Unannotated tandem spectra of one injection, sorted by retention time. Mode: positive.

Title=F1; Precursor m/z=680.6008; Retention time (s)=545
Peak m/z               RelativeIntensity [%]
=============================================
147.1170               4
159.1176               3
161.1290               5
233.2288               4
277.2134               3
367.3342               21
368.1857               6
369.3526               100
495.2570               5
495.2809               8
551.3287               20
607.3868               22
645.5607               50
663.4581               61

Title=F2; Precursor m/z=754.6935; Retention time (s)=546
Peak m/z               RelativeIntensity [%]
=============================================
88.1141                23
89.1168                1
495.4425               6
523.4657               9
523.4899               1
551.5112               8
577.4969               1
577.5147               2
719.5667               3
754.6909               100

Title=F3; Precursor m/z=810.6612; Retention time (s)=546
Peak m/z               RelativeIntensity [%]
=============================================
88.1170                2
184.0755               25
287.2351               3
293.2209               2
313.2675               4
337.2674               6
369.3526               3
465.4027               18
489.4091               7
491.4143               7
495.4360               8
513.3882               6
519.4481               3
523.4800               5
537.4557               27
537.4937               3
551.5089               9
565.4603               1
565.4869               15
573.4932               2
593.5326               10
599.4984               4
621.5176               2
623.4914               3
623.5319               5
627.5420               5
649.5212               9
712.5789               4
733.4778               4
751.6075               4
775.5906               6
793.6477               4
810.6596               100

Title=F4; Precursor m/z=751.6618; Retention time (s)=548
Peak m/z               RelativeIntensity [%]
=============================================
59.0623                100
88.1129                73
89.1195                8
365.1458               14
365.1623               64
371.3578               14
383.1634               61
552.5075               25
636.5484               9
669.5788               18
733.5037               48
749.1612               39

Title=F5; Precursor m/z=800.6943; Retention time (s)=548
Peak m/z               RelativeIntensity [%]
=============================================
88.0836                2
88.1128                13
149.0273               2
369.3505               2
715.5929               16
742.6160               2
765.7122               5
782.5605               14
782.7501               4
800.6902               100

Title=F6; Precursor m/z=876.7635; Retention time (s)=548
Peak m/z               RelativeIntensity [%]
=============================================
165.1052               3
243.2045               7
261.2257               7
313.2806               3
339.2835               4
369.3600               3
429.3080               4
549.4817               5
549.4904               4
559.4639               6
559.4824               7
563.4975               38
573.4941               7
577.5072               12
585.4771               5
587.4835               4
587.5143               4
590.4857               10
591.4996               4
599.5037               24
603.4828               3
603.5233               13
605.4799               15
712.5505               5
791.6301               6
816.5350               11
823.7001               18
841.7302               92
859.7306               20
859.7745               7
876.7619               100

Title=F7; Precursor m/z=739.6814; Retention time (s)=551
Peak m/z               RelativeIntensity [%]
=============================================
59.0628                3
74.0985                12
80.9482                3
263.2340               6
264.2322               9
369.3523               7
438.3745               7
439.3781               17
440.3870               52
441.3853               50
442.3815               26
442.3974               14
466.4048               10
467.4051               10
492.4259               40
493.4216               20
520.4531               39
521.4241               6
521.4545               73
522.4517               100
549.4831               16
550.4905               12
577.5050               11
578.5052               8
578.5317               16
680.6215               60
680.6495               24
681.6069               34
704.5929               9
704.6097               9

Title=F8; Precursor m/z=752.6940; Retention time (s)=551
Peak m/z               RelativeIntensity [%]
=============================================
59.0635                2
88.0771                1
88.1141                31
279.2337               1
366.1562               2
523.4796               2
611.5435               3
750.2824               3
752.6854               100

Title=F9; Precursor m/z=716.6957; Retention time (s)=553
Peak m/z               RelativeIntensity [%]
=============================================
59.0633                23
714.3990               1
716.6949               100

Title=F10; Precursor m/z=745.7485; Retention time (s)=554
Peak m/z               RelativeIntensity [%]
=============================================
88.0746                2
88.1129                52
573.4718               3
687.5740               10
745.7426               100

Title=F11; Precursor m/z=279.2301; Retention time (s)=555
Peak m/z               RelativeIntensity [%]
=============================================
67.0575                4
81.0725                4
95.0879                6
98.9775                85
121.0300               4
123.1182               4
137.1362               3
149.0240               100
158.9978               43
159.0343               66
171.0393               4
173.0516               6
177.0454               5
201.0481               49
205.0875               9
219.0188               3
219.0567               24
219.0930               17
279.2325               35

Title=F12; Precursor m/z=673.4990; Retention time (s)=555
Peak m/z               RelativeIntensity [%]
=============================================
285.2607               8
303.2484               4
358.3275               9
360.3582               9
369.3438               19
369.3595               100
370.3572               82
371.3575               14
638.6193               59
638.6451               19
639.6157               19

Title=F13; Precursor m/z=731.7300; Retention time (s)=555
Peak m/z               RelativeIntensity [%]
=============================================
74.0999                56
184.0718               14
369.3615               15
671.5627               15
671.5975               34
671.6205               14
696.5786               15
713.7363               28
714.7000               20
731.7269               100

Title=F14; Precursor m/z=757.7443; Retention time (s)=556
Peak m/z               RelativeIntensity [%]
=============================================
100.1131               39
184.0724               9
337.2421               29
338.2460               26
370.3613               9
398.2915               9
697.5713               9
697.5912               67
755.1622               12
757.7400               100

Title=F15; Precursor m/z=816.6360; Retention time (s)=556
Peak m/z               RelativeIntensity [%]
=============================================
184.0761               11
337.2441               12
696.5876               24
756.5440               4
756.6105               100
757.6025               7
782.5621               4
798.5436               3
798.5771               7

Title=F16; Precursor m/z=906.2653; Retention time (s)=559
Peak m/z               RelativeIntensity [%]
=============================================
147.0646               1
207.0327               1
221.0848               4
267.0004               1
281.0516               5
295.1037               2
341.0186               7
355.0707               15
369.1231               1
400.9843               1
415.0372               1
429.0903               21
489.0579               1
503.1090               2
577.1259               1
889.2384               2
906.2601               100

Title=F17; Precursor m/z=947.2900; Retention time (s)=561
Peak m/z               RelativeIntensity [%]
=============================================
59.0632                3
59.0731                1
664.4955               3
883.7624               4
947.2937               100

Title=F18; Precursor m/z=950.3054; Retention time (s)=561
Peak m/z               RelativeIntensity [%]
=============================================
59.0607                100

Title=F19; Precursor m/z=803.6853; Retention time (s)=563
Peak m/z               RelativeIntensity [%]
=============================================
59.0630                5
116.1467               1
184.0724               3
265.2773               1
369.3659               1
413.2701               26
505.4156               6
506.4398               3
548.4764               1
577.5222               1
600.5071               4
686.5624               4
687.5594               1
718.5983               26
743.4608               10
743.5912               1
743.6268               1
767.6026               1
785.5798               2
785.6124               1
785.7499               4
793.6328               1
803.6862               100

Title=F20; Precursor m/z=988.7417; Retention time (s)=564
Peak m/z               RelativeIntensity [%]
=============================================
88.1158                2
123.1135               1
133.0945               1
339.2787               1
351.2276               1
359.2493               3
385.2819               3
585.4111               2
627.5229               2
627.5541               2
643.4730               6
643.4946               2
669.2545               1
669.4681               1
669.4993               8
689.5352               1
718.6138               1
893.4987               5
907.5172               9
907.5500               1
953.6219               1
953.7673               4
953.8101               1
971.7328               1
971.7513               2
988.7436               100

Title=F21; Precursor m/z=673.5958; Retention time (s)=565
Peak m/z               RelativeIntensity [%]
=============================================
133.0948               3
135.1191               7
147.1129               3
161.1393               6
175.1536               3
221.2276               3
243.2082               3
259.2397               3
273.2603               8
305.2405               6
367.3397               25
367.3612               3
369.3532               81
382.3199               4
655.3323               3
673.5946               100

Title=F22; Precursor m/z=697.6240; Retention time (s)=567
Peak m/z               RelativeIntensity [%]
=============================================
59.0629                9
370.3575               4
382.3471               2
399.3600               3
400.3563               9
580.5526               4
582.5311               3
582.5553               14
697.6257               100

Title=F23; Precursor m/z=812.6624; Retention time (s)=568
Peak m/z               RelativeIntensity [%]
=============================================
88.1109                9
121.0957               5
149.1382               8
161.1333               12
163.1510               9
177.1650               9
184.0745               68
197.0814               95
203.1799               7
213.1655               7
215.1804               5
231.0971               10
237.1227               5
263.1320               5
313.2809               17
513.4205               11
547.4779               7
551.4943               37
573.4749               34
627.5286               24
663.4861               37
743.4834               13
743.6200               9
743.6450               13
777.6308               18
795.6305               100
795.6685               9

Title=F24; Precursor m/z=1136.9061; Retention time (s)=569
Peak m/z               RelativeIntensity [%]
=============================================
263.2453               4
265.2459               4
369.3559               3
403.2392               5
557.3566               4
703.4965               8
703.5212               6
1136.9210              100

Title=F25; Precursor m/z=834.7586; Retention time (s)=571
Peak m/z               RelativeIntensity [%]
=============================================
88.1136                26
521.4565               2
547.4742               4
549.4879               3
575.5029               28
577.5150               2
603.5359               14
817.6884               1
834.7504               100

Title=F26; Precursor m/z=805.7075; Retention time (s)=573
Peak m/z               RelativeIntensity [%]
=============================================
59.0627                11
161.1356               1
229.1136               1
355.0647               1
523.3618               1
527.4047               1
549.3915               1
577.5176               1
599.5054               2
599.5227               1
604.5219               1
805.7073               100

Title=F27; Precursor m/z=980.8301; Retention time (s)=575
Peak m/z               RelativeIntensity [%]
=============================================
221.0853               7
281.0520               14
291.2312               8
341.0210               8
355.0716               13
415.0365               4
429.0903               18
503.1077               14
655.4955               12
963.7314               100

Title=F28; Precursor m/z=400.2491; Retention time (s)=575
Peak m/z               RelativeIntensity [%]
=============================================
74.0967                5
88.1142                100

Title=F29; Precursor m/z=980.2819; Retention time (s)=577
Peak m/z               RelativeIntensity [%]
=============================================
147.0650               1
207.0325               1
221.0848               4
266.9994               1
281.0518               9
295.1041               1
341.0182               4
355.0697               8
369.1201               1
400.9868               1
415.0398               3
429.0912               11
489.0532               1
503.1079               11
963.2215               1
963.2769               1
963.7241               1
980.2816               100

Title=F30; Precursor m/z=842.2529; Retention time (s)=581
Peak m/z               RelativeIntensity [%]
=============================================
137.1359               4
223.0627               3
261.2092               3
281.0564               7
355.0771               15
371.1010               5
447.1069               7
495.4422               10
496.4416               19
519.4474               5
523.4455               4
543.4453               13
545.4592               100
547.4743               68
548.4726               4
567.4702               7
568.4506               4
571.4692               30
573.5103               8
574.4901               4
596.4766               4
597.4890               40
599.4963               27
599.5193               11
601.5207               5
602.5324               4
625.5275               4
806.6959               8
807.6791               3
807.7036               9
824.6832               5
825.6987               47
825.7376               7
842.2458               21

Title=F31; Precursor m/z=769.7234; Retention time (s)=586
Peak m/z               RelativeIntensity [%]
=============================================
467.4156               27
468.4139               76
469.4182               100
470.4234               65
493.4185               7
493.4365               14
494.4294               51
495.4325               92
496.4408               100
497.4528               28
498.4556               34
521.4557               9
522.4627               45
523.4656               83
524.4672               65
525.4822               10
526.4769               10
549.4898               14
550.4937               35
551.4950               70
552.4989               76
553.5013               5
577.5171               8
578.5232               28
579.5309               55
580.5296               79
752.6621               7
752.6902               7

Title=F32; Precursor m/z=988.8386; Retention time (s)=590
Peak m/z               RelativeIntensity [%]
=============================================
88.1141                14
214.1551               1
599.5028               3
631.4948               2
821.4686               2
824.6715               3
824.7019               1
893.5172               1
907.5379               13
953.5859               6
971.6484               2
971.6802               3
971.7678               2
971.7863               1
988.8358               100

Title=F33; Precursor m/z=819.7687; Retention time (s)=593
Peak m/z               RelativeIntensity [%]
=============================================
263.2370               3
519.4429               32
520.4462               56
521.4587               60
522.4617               100
523.4736               17
524.4772               29
545.4583               31
546.4619               63
547.4740               21
548.4775               42
549.4899               4
550.4930               8
573.4897               25
574.4934               61
575.5049               15
576.5085               36
601.5217               22
602.5250               65
604.5394               5
784.6940               8
802.7036               32

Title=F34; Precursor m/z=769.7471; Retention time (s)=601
Peak m/z               RelativeIntensity [%]
=============================================
467.4117               8
468.4147               13
495.4431               56
496.4472               100
523.4747               20
524.4789               56
551.5063               19
552.5100               48
580.5414               6

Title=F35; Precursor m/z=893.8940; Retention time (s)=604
Peak m/z               RelativeIntensity [%]
=============================================
88.1139                100
89.1163                33
116.1421               12
323.0991               11
548.4921               9
575.3792               10
575.5031               11
576.3774               17
576.5192               12
577.5211               6
577.5429               6
578.5256               23
579.5182               19
580.5209               21
604.5251               14
605.5482               17
606.5565               6
620.4281               4
620.5420               10
665.4453               4
822.7312               5
825.6804               21
825.7212               7
828.6540               45
828.7002               5
846.6913               19
858.7108               42
876.7315               16
876.7743               16
893.8978               4

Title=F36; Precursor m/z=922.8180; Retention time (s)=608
Peak m/z               RelativeIntensity [%]
=============================================
203.1801               4
269.2280               5
287.2389               7
313.2568               9
337.2760               8
339.2919               7
575.5069               45
599.5070               7
601.5220               100
603.5372               5
623.5078               34
625.5225               63
627.5384               4
649.5228               42
651.5373               4
887.7520               5
905.7643               58

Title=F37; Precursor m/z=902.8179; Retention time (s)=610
Peak m/z               RelativeIntensity [%]
=============================================
74.0995                1
600.5076               3
601.5156               5
602.5181               10
603.5238               12
604.5319               11
605.5323               6
867.7814               1
884.7647               1
885.7738               8
899.9183               1
902.8065               100

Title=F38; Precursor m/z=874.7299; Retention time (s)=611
Peak m/z               RelativeIntensity [%]
=============================================
263.2372               4
573.4910               9
574.4949               26
575.5028               58
576.5098               95
577.5129               100
578.5251               20
579.5293               20
599.5069               20
600.5102               70
601.5135               83
602.5258               13
603.5278               16
839.7429               9
856.7486               4
857.7554               70

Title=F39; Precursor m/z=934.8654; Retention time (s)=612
Peak m/z               RelativeIntensity [%]
=============================================
80.0518                4
88.1146                4
227.1737               4
262.2543               12
264.2716               6
311.2388               4
587.4976               7
589.4948               4
589.5254               49
606.6166               7
612.6060               26
613.5291               21
630.6162               3
635.5050               5
637.5148               6
637.5432               7
647.5037               17
649.5259               7
852.7135               8
852.7367               6
857.6750               3
899.7717               6
899.8589               3
916.8577               100
917.7538               7
934.8560               80

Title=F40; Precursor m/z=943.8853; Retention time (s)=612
Peak m/z               RelativeIntensity [%]
=============================================
88.1138                100
89.1173                11

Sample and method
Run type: pooled QC
Method: positive ion mode
Dataset: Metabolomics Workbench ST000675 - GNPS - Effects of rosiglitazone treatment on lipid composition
